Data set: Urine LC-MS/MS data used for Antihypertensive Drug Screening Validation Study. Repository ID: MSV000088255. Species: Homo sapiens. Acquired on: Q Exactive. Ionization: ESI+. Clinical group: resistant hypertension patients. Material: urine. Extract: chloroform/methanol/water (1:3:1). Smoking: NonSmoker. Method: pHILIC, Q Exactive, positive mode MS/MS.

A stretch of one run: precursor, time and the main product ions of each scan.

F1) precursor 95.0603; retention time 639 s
pic 53.9977 / 100, pic 95.0599 / 75, pic 54.0342 / 62, pic 68.0496 / 13

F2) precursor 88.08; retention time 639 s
pic 70.0649 / 100, pic 60.0809 / 5, pic 66.9649 / 3, pic 53.9683 / 3

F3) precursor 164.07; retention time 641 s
pic 100.0241 / 100, pic 118.0347 / 57, pic 147.0475 / 26, pic 61.0107 / 24, pic 123.0405 / 13,
pic 141.0516 / 11, pic 119.0165 / 10, pic 87.0441 / 9

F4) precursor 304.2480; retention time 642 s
pic 111.1165 / 100, pic 69.0700 / 70, pic 199.1688 / 15, pic 55.0544 / 11, pic 53.0024 / 5

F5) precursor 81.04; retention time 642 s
pic 54.0343 / 100, pic 53.9978 / 44

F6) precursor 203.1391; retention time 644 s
pic 100.0754 / 100, pic 203.1404 / 49, pic 126.0916 / 14, pic 128.9528 / 12, pic 72.0445 / 9,
pic 58.0655 / 9, pic 84.0810 / 6, pic 98.0601 / 6, pic 185.1292 / 5, pic 112.1118 / 5,
pic 129.1392 / 5

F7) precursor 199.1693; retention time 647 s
pic 69.0700 / 100, pic 111.1164 / 66, pic 55.0548 / 16, pic 53.0028 / 11, pic 83.0858 / 5

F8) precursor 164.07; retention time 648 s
pic 100.0242 / 100, pic 118.0348 / 68, pic 147.0479 / 61, pic 61.0109 / 35, pic 119.0163 / 22,
pic 87.0441 / 16, pic 123.0404 / 15, pic 141.0512 / 8, pic 82.0138 / 6, pic 73.0105 / 3,
pic 101.0058 / 3

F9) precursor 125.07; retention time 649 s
pic 125.0704 / 100, pic 96.0685 / 79, pic 97.0757 / 64, pic 81.0447 / 22

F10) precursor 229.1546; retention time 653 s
pic 229.1532 / 100, pic 70.0651 / 63, pic 142.0867 / 26, pic 58.0653 / 8, pic 96.0811 / 6,
pic 60.0812 / 5, pic 114.0552 / 3, pic 68.0496 / 2

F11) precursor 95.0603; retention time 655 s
pic 53.9977 / 100, pic 95.0599 / 95, pic 54.0342 / 70, pic 68.0496 / 17

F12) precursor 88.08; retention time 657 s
pic 70.0650 / 100, pic 60.0809 / 3, pic 53.0517 / 3, pic 82.0765 / 3, pic 79.0344 / 3,
pic 82.1167 / 3

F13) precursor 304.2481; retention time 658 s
pic 111.1164 / 100, pic 69.0701 / 69, pic 199.1686 / 14, pic 55.0544 / 11, pic 53.0025 / 5

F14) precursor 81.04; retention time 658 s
pic 54.0343 / 100, pic 53.9978 / 30, pic 77.0122 / 3

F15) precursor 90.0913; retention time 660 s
pic 72.0805 / 100, pic 90.0913 / 50, pic 70.0650 / 12

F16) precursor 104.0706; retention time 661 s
pic 58.0656 / 100, pic 104.0700 / 39, pic 86.0597 / 27, pic 57.0337 / 25, pic 62.9819 / 10,
pic 61.0397 / 5, pic 61.9296 / 4

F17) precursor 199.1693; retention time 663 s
pic 69.0701 / 100, pic 111.1164 / 72, pic 55.0548 / 13, pic 53.0027 / 8, pic 158.1550 / 5

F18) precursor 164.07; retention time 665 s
pic 100.0242 / 100, pic 118.0348 / 65, pic 105.0435 / 18, pic 123.0405 / 15, pic 60.0811 / 15,
pic 141.0514 / 11, pic 119.0165 / 10, pic 82.0138 / 7, pic 102.0909 / 7, pic 85.0286 / 4,
pic 147.0481 / 3, pic 87.0326 / 3

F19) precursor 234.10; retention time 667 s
pic 187.8831 / 100, pic 210.8998 / 54, pic 62.9295 / 37, pic 144.9931 / 13, pic 198.0777 / 9,
pic 169.8719 / 5, pic 217.1079 / 3

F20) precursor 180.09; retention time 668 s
pic 56.9652 / 100, pic 116.0023 / 15, pic 97.9911 / 11, pic 180.0899 / 8, pic 134.0125 / 3,
pic 74.9753 / 3

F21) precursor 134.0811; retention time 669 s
pic 88.0754 / 100, pic 70.0651 / 50, pic 134.0816 / 11, pic 72.0804 / 8

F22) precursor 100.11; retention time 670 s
pic 100.1116 / 100, pic 55.0544 / 95, pic 83.0851 / 77, pic 83.0320 / 12, pic 60.0438 / 10

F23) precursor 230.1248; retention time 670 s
pic 188.1031 / 100, pic 230.1236 / 63, pic 213.0985 / 34, pic 112.0500 / 32, pic 84.0555 / 17,
pic 70.0650 / 8, pic 82.0648 / 7, pic 85.0397 / 5, pic 83.0492 / 4, pic 94.0398 / 4

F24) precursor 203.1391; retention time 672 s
pic 84.0810 / 100, pic 203.1400 / 68, pic 98.0959 / 55, pic 70.0649 / 20, pic 143.1186 / 17,
pic 128.9543 / 16, pic 161.1297 / 10, pic 129.1392 / 7, pic 112.1118 / 6, pic 130.0868 / 5,
pic 67.0544 / 4, pic 56.0497 / 4

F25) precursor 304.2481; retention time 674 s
pic 111.1164 / 100, pic 69.0700 / 75, pic 55.0547 / 12, pic 199.1685 / 11, pic 53.0024 / 5

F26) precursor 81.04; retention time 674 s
pic 54.0343 / 100, pic 53.9978 / 31

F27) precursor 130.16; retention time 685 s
pic 130.1585 / 100, pic 74.0964 / 14, pic 85.0836 / 13, pic 71.0606 / 12, pic 57.0700 / 11,
pic 84.0810 / 10, pic 88.0753 / 9, pic 60.0558 / 9, pic 88.1114 / 7, pic 58.0651 / 6,
pic 64.9482 / 5

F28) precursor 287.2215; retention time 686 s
pic 69.0700 / 100, pic 111.1166 / 90, pic 55.0547 / 21, pic 53.0026 / 6, pic 70.0772 / 4

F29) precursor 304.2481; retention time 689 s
pic 111.1164 / 100, pic 69.0700 / 78, pic 199.1684 / 14, pic 55.0548 / 11, pic 53.0024 / 5

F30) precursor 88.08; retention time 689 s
pic 70.0650 / 100, pic 57.0452 / 83, pic 71.0606 / 36, pic 60.0809 / 5

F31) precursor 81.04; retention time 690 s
pic 54.0343 / 100, pic 53.9977 / 36

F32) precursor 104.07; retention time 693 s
pic 58.0655 / 100, pic 86.0603 / 23, pic 104.0711 / 23, pic 57.0336 / 22, pic 62.9819 / 9

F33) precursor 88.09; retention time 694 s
pic 70.0649 / 100, pic 57.0451 / 91, pic 88.0870 / 37, pic 71.0604 / 32, pic 60.0809 / 4

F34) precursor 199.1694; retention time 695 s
pic 69.0699 / 100, pic 111.1163 / 66, pic 55.0547 / 15, pic 53.0026 / 8, pic 71.0491 / 3

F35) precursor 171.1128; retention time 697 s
pic 125.1078 / 100, pic 171.1135 / 96, pic 108.0806 / 16, pic 72.0446 / 13, pic 57.0577 / 9,
pic 84.0812 / 9, pic 89.0707 / 7, pic 55.0543 / 6, pic 154.0867 / 5

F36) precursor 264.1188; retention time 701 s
pic 132.0765 / 100, pic 264.1186 / 51, pic 90.0547 / 43

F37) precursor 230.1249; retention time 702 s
pic 188.1029 / 100, pic 230.1233 / 58, pic 213.0983 / 35, pic 112.0509 / 30, pic 84.0555 / 17,
pic 70.0651 / 14, pic 94.0398 / 4, pic 82.0652 / 4, pic 71.0685 / 4, pic 85.0397 / 3

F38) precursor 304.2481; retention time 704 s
pic 111.1164 / 100, pic 69.0700 / 75, pic 199.1688 / 12, pic 55.0547 / 11, pic 53.0027 / 5

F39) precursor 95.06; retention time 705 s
pic 53.9977 / 100, pic 95.0600 / 78, pic 54.0343 / 73, pic 68.0496 / 14

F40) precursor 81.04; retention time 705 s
pic 54.0343 / 100, pic 53.9978 / 38

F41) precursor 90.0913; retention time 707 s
pic 72.0810 / 100, pic 90.0912 / 52, pic 70.0650 / 11, pic 73.0839 / 3

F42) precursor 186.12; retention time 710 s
pic 121.9655 / 100, pic 62.9294 / 84, pic 144.9811 / 25, pic 140.1185 / 16, pic 98.0970 / 5,
pic 80.9396 / 4, pic 100.1115 / 4, pic 72.0804 / 4, pic 70.0649 / 3, pic 154.9832 / 3,
pic 96.0809 / 3, pic 103.9554 / 3

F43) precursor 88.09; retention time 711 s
pic 57.0452 / 100, pic 70.0650 / 79, pic 88.0871 / 55, pic 71.0606 / 46, pic 60.0809 / 4

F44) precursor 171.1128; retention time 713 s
pic 125.1078 / 100, pic 171.1135 / 99, pic 72.0446 / 13, pic 108.0804 / 12, pic 57.0575 / 12,
pic 84.0809 / 8, pic 72.0804 / 6, pic 154.0867 / 6, pic 89.0707 / 5, pic 55.0543 / 5

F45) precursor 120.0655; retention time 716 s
pic 74.0602 / 100, pic 56.0498 / 72, pic 102.0547 / 33, pic 102.0606 / 6, pic 72.0619 / 6

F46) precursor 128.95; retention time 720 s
pic 83.0600 / 100, pic 56.0499 / 12, pic 128.9528 / 11, pic 62.9819 / 4

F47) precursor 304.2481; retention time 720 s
pic 111.1164 / 100, pic 69.0700 / 75, pic 199.1687 / 14, pic 55.0544 / 13, pic 53.0024 / 6

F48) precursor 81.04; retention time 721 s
pic 54.0342 / 100, pic 53.9977 / 32, pic 74.0964 / 19, pic 72.0810 / 3

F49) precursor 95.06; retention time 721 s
pic 53.9977 / 100, pic 95.0601 / 75, pic 54.0343 / 63, pic 68.0496 / 11

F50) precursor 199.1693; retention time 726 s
pic 69.0700 / 100, pic 111.1163 / 61, pic 55.0544 / 11, pic 53.0023 / 9

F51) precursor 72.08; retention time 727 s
pic 72.0810 / 100, pic 55.0547 / 17, pic 57.0575 / 11

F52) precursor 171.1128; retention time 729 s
pic 125.1078 / 100, pic 171.1135 / 92, pic 72.0446 / 15, pic 84.0443 / 13, pic 108.0805 / 12,
pic 57.0575 / 11, pic 89.0707 / 9, pic 130.0502 / 8, pic 84.0802 / 6, pic 154.0867 / 6,
pic 84.0634 / 6, pic 83.0600 / 6, pic 55.0543 / 3, pic 56.0498 / 3, pic 111.0920 / 3

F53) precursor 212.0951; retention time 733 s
pic 212.0959 / 100, pic 58.0652 / 16, pic 123.0108 / 12, pic 72.0806 / 12, pic 90.0913 / 9,
pic 168.0685 / 6, pic 88.0752 / 4, pic 59.0495 / 3, pic 53.0023 / 2, pic 70.0649 / 1,
pic 141.0210 / 1

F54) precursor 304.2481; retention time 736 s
pic 111.1163 / 100, pic 69.0700 / 91, pic 199.1685 / 15, pic 55.0547 / 13, pic 53.0028 / 7,
pic 83.0858 / 3, pic 71.0492 / 3

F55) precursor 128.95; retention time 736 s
pic 83.0600 / 100, pic 56.0499 / 11

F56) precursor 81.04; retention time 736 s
pic 54.0343 / 100, pic 53.9977 / 32, pic 61.9638 / 4

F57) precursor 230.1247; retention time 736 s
pic 188.1030 / 100, pic 230.1232 / 68, pic 112.0500 / 32, pic 213.0986 / 26, pic 84.0554 / 20,
pic 82.0653 / 6, pic 194.1753 / 5, pic 128.9529 / 4

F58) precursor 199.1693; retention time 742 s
pic 69.0699 / 100, pic 111.1163 / 70, pic 55.0548 / 15, pic 53.0027 / 10, pic 83.0858 / 5,
pic 158.1549 / 4

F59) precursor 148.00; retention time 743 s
pic 85.0479 / 100, pic 62.9820 / 63, pic 64.9275 / 55, pic 131.0535 / 54, pic 84.0446 / 39,
pic 123.9649 / 23, pic 124.9671 / 21, pic 57.0528 / 6, pic 89.8621 / 5, pic 56.0497 / 5

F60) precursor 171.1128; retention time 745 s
pic 125.1078 / 100, pic 171.1136 / 96, pic 84.0446 / 31, pic 72.0446 / 18, pic 108.0807 / 17,
pic 130.0503 / 17, pic 57.0575 / 12, pic 89.0707 / 8, pic 84.0810 / 7, pic 55.0543 / 4,
pic 154.0868 / 3
